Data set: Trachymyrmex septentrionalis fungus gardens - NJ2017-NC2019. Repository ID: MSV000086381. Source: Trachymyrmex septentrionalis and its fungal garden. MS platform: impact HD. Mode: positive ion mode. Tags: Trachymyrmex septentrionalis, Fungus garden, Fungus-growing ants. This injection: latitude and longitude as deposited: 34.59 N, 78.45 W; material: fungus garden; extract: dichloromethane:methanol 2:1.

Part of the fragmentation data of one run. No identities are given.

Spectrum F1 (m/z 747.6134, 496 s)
335.2119 2
433.3030 10
434.3022 2
492.3127 2
657.4544 3
658.4529 1
709.3867 3
744.5892 2
745.5878 11
747.6137 100

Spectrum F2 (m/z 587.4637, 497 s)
331.2137 71
332.2144 10
333.2275 4
558.0112 5
585.4822 4
587.4644 100

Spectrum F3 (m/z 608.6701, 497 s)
284.9954 4
296.3167 26
297.3221 5
299.0501 4
352.3851 17
353.3839 5
355.0595 10
541.4559 6
590.6591 7
608.6710 100

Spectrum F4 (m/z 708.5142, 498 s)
439.1973 16
495.2619 76
496.2666 36
551.3276 95
552.3309 39
607.3903 100
608.3934 45
663.4550 81
664.4558 34
705.5994 12

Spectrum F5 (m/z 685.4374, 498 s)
685.4374 100

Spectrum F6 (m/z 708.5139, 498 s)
439.1980 12
495.2621 84
496.2663 29
551.3268 100
552.3317 35
607.3903 97
608.3945 43
663.4546 76
664.4572 36
665.4633 11

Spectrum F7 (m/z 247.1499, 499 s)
107.0271 10
124.0568 100
125.0604 5
148.0606 31
149.0613 4
165.0909 12
189.0926 5

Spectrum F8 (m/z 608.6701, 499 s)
284.9945 5
296.3169 22
297.3210 4
299.0504 4
352.3846 19
353.3901 6
355.0590 7
541.4581 4
590.6632 7
608.6699 100

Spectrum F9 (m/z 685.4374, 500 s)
685.4376 100

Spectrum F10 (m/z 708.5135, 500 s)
439.1976 16
495.2621 84
496.2664 29
551.3269 100
552.3308 36
607.3911 90
608.3950 39
609.3989 9
663.4539 66
664.4578 31

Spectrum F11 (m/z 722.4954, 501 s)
495.2622 10
551.3258 12
552.3296 5
607.3902 10
608.3934 5
663.4550 7
685.4372 100
686.4408 27

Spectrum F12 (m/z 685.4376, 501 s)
685.4378 100

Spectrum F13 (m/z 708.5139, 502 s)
439.1980 16
495.2628 90
496.2659 28
551.3269 100
552.3315 35
607.3911 89
608.3948 43
609.3986 10
663.4554 67
664.4586 34

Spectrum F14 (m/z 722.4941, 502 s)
495.2628 12
551.3272 12
552.3314 5
607.3915 11
608.3946 5
663.4548 7
685.4380 100
686.4415 26

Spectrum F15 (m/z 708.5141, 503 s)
439.1986 16
495.2614 80
496.2658 23
551.3264 100
552.3298 36
553.3348 9
607.3913 98
608.3941 40
663.4555 69
664.4584 35

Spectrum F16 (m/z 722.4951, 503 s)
495.2625 11
551.3270 14
552.3311 5
607.3901 11
608.3949 5
663.4551 8
685.4373 100
686.4410 26

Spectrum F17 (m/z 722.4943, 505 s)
495.2624 15
496.2655 5
551.3262 17
552.3296 6
607.3902 14
608.3943 5
663.4550 8
685.4372 100
686.4404 28

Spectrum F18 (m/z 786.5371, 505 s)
124.0571 100
125.0554 9
495.2619 27
496.2676 7
551.3264 31
552.3295 13
607.3900 38
608.3922 13
663.4538 22
664.4570 11

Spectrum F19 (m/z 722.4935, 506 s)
495.2622 18
496.2654 6
551.3267 19
552.3302 7
607.3909 16
608.3946 7
663.4548 10
664.4577 5
685.4372 100
686.4408 28

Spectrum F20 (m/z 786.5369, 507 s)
124.0572 100
125.0573 12
495.2638 29
496.2646 6
551.3265 39
552.3275 12
607.3915 34
608.3937 17
663.4537 29
664.4587 13

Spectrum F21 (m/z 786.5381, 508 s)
124.0571 100
125.0565 7
495.2634 22
496.2661 6
551.3267 28
552.3295 10
607.3901 29
608.3948 12
663.4553 22
664.4592 9

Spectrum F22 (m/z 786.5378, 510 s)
124.0569 100
125.0598 10
495.2636 26
496.2650 8
551.3265 35
552.3289 11
607.3902 34
608.3942 16
663.4554 26
664.4573 11

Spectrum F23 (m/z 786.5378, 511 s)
124.0571 100
125.0575 11
495.2614 19
496.2684 5
551.3270 20
552.3300 11
607.3914 27
608.3939 11
663.4565 20
664.4618 7

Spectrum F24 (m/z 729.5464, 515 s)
317.1999 5
319.2155 5
433.3009 44
434.3028 14
685.4359 100
686.4400 50
687.4451 13
727.5250 8
729.5485 30

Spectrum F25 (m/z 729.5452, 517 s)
317.1981 7
319.2120 7
433.3024 72
434.3040 17
435.3037 7
685.4351 100
686.4401 45
687.4446 10
727.5330 11
729.5454 56

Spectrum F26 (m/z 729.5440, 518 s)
196.9687 4
317.1937 5
433.3029 94
434.3055 38
435.3058 9
685.4371 100
686.4418 61
687.4409 13
727.5322 27
729.5487 64

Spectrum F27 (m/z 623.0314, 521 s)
393.9640 18
413.9704 11
455.9804 14
475.9903 18
477.9860 31
540.0031 86
541.0052 11
558.0155 25
620.7079 40
623.0300 100

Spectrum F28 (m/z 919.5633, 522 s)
578.2877 25
591.2643 70
592.2637 35
622.2780 26
623.2860 22
677.2955 24
901.5509 17
902.5570 14
903.5590 15
919.5659 100

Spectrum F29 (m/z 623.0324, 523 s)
393.9644 18
413.9721 12
415.9662 16
455.9825 14
475.9857 16
477.9829 24
540.0029 85
558.0133 22
620.7068 42
623.0305 100

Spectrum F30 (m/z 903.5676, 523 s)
460.2195 12
520.2444 53
521.2516 11
548.2709 10
606.2849 35
607.2875 22
885.5614 25
886.5599 29
887.5726 13
903.5693 100

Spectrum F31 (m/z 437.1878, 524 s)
100.0775 6
109.0731 5
209.0579 7
223.0760 7
379.1622 6
435.2171 9
437.1869 100

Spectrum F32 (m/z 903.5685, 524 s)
519.2369 17
520.2441 41
521.2472 15
575.2604 16
606.2832 51
607.2866 17
885.5574 33
886.5595 24
887.5712 16
903.5684 100

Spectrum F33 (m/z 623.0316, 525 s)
393.9615 13
413.9696 13
415.9644 12
455.9810 17
475.9918 23
477.9857 28
540.0040 74
558.0142 23
620.7059 30
623.0302 100

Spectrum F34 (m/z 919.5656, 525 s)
578.2845 22
591.2603 100
592.2626 30
593.2710 14
622.2770 13
659.2877 13
677.3010 25
678.2987 12
901.5536 20
919.5657 82

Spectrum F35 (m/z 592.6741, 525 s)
452.4134 1
589.3840 1
589.4343 2
592.6744 100

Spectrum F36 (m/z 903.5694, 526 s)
519.2411 14
520.2440 47
521.2478 15
575.2619 30
606.2856 44
607.2856 18
661.2983 19
885.5583 34
886.5636 33
903.5709 100

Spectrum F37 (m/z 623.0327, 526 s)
393.9614 17
413.9689 9
415.9671 15
455.9816 13
475.9892 13
477.9840 23
540.0038 70
558.0131 20
620.7081 36
623.0302 100

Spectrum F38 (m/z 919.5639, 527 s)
477.2618 11
531.2374 15
591.2619 100
592.2614 32
593.2626 10
622.2750 8
660.2943 9
677.2961 21
678.3000 10
919.5690 68

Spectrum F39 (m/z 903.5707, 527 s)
519.2352 16
520.2455 42
521.2484 13
575.2637 24
606.2853 38
607.2842 15
661.3087 26
885.5557 26
886.5654 27
903.5679 100

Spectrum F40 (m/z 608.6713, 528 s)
282.2983 2
296.3177 24
297.3250 4
352.3850 21
353.3908 8
356.3813 2
590.6617 6
591.6605 4
606.6943 2
608.6709 100

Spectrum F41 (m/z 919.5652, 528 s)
503.2440 11
531.2368 14
591.2592 100
592.2620 49
593.2673 12
659.2902 15
677.3014 47
678.3045 20
901.5518 13
919.5637 67

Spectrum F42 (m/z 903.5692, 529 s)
492.2490 13
519.2374 17
520.2451 39
575.2618 27
606.2825 32
607.2841 19
661.3032 32
885.5561 27
886.5624 24
903.5679 100

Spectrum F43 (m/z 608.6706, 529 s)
296.3185 17
297.3206 6
300.3118 2
352.3848 16
353.3866 6
356.3812 3
590.6586 5
606.5024 2
606.5509 1
608.6700 100

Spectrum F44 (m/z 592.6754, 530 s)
284.3135 2
589.4367 2
592.6758 100

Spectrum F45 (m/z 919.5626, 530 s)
503.2443 21
504.2520 12
531.2386 11
559.2296 10
591.2620 100
592.2598 42
593.2686 9
677.3033 38
678.2958 26
919.5613 58

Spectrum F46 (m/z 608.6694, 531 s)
296.3181 18
297.3240 6
352.3850 24
353.3875 5
356.3748 3
590.6639 9
591.6584 4
606.4874 3
606.6877 2
608.6698 100

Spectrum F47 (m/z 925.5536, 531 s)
527.2020 13
539.2376 16
542.2280 22
627.2574 16
628.2635 25
629.2725 16
683.2866 28
907.5455 29
908.5445 13
925.5519 100

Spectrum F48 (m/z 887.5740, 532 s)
533.2505 2
575.2682 5
576.2614 2
592.2660 4
593.2739 6
827.5493 4
828.5442 1
869.5491 2
885.5530 5
887.5734 100

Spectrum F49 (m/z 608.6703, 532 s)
210.0915 3
296.3182 25
297.3199 4
300.3174 2
352.3835 19
353.3892 6
356.3774 3
590.6608 5
591.6628 4
608.6704 100

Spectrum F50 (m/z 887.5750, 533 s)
515.2473 1
533.2483 2
575.2656 2
592.2700 3
593.2756 5
594.2735 3
827.5509 2
828.5489 1
885.5582 6
887.5732 100

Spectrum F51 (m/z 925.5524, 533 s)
539.2386 14
542.2262 27
551.2351 13
597.2463 18
627.2589 16
628.2578 34
683.2863 52
684.2885 14
907.5338 28
925.5516 100

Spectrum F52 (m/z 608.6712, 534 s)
296.3165 21
297.3194 4
300.3177 3
338.3668 2
352.3823 20
353.3886 4
356.3779 2
590.6631 8
591.6608 5
608.6703 100

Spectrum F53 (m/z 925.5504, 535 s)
542.2296 23
543.2251 13
597.2440 19
627.2601 19
628.2655 15
683.2851 33
684.2821 10
907.5385 21
908.5465 20
925.5529 100

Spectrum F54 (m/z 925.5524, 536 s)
539.2372 10
542.2267 23
597.2532 13
627.2558 28
628.2596 26
683.2842 51
684.2992 16
907.5428 22
908.5323 16
925.5494 100

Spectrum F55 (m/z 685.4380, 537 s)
121.0720 4
167.0310 4
196.9683 4
295.1295 5
307.1415 5
437.1925 4
683.5508 4
685.4394 100

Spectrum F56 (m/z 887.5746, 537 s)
515.2443 2
575.2629 3
576.2661 1
592.2655 3
593.2756 4
594.2854 1
827.5591 4
828.5469 2
885.5579 5
887.5737 100

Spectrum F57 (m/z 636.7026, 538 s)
324.3524 20
352.3856 13
353.3908 7
569.4831 7
618.6937 6
633.5458 8
634.5053 6
634.5538 4
634.7257 6
636.7017 100

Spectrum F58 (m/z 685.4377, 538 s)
123.0148 5
221.0962 5
437.1802 5
683.3724 5
683.4336 8
683.6066 7
685.4349 100

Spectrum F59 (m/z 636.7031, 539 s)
324.3521 15
325.3516 5
338.3707 5
352.3895 16
353.3868 5
569.4862 8
618.6912 7
633.5403 5
634.7161 5
636.7032 100

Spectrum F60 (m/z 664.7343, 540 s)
196.9760 4
352.3833 30
353.3926 9
356.3734 4
437.1783 5
495.2600 7
551.3212 4
646.7244 5
647.7318 4
664.7327 100
